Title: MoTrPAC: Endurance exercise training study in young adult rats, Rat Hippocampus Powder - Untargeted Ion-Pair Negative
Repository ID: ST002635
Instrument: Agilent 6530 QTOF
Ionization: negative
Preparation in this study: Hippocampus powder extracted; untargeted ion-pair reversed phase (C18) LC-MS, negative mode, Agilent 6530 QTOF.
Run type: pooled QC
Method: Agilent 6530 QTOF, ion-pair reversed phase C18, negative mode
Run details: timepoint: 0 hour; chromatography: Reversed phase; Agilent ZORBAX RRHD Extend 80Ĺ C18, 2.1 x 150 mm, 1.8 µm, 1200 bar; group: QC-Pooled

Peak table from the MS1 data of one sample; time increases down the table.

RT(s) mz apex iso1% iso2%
597 1070.973 1.7e3 - -
597 1021.087 1.6e3 - -
598 693.000 4.7e3 20 -
598 1088.004 4.0e3 37 -
598 1109.985 3.8e3 - -
598 824.414 2.7e3 44 -
598 1142.010 2.6e3 34 -
598 818.010 2.1e3 - -
598 1120.026 2.1e3 45 -
598 730.978 2.0e3 - -
598 831.965 2.0e3 - -
598 682.955 1.5e3 - -
598 670.961 1.4e3 - -
598 673.968 1.3e3 - -
598 891.009 1.2e3 - -
598 891.896 1.1e3 55 109
598 594.064 1.1e3 - -
598 980.933 1.1e3 - -
598 723.007 1.0e3 - -
599 1175.034 4.3e3 28 -
599 821.438 2.6e3 39 -
599 1197.020 2.4e3 41 -
599 1131.968 1.7e3 - -
599 530.007 1.7e3 - -
599 918.997 1.4e3 - -
599 642.964 1.3e3 - -
599 978.932 1.2e3 - -
599 791.972 1.2e3 - -
600 769.991 3.5e3 29 -
600 662.012 2.8e3 23 -
600 802.015 2.0e3 - -
600 552.997 1.3e3 - -
600 674.987 1.1e3 - -
601 405.028 3.0e3 - -
601 532.981 1.6e3 - -
601 675.970 1.2e3 - -
602 518.086 1.2e3 - -
603 683.993 1.2e3 - -
604 662.156 4.6e3 32 -
604 781.444 2.3e3 55 26
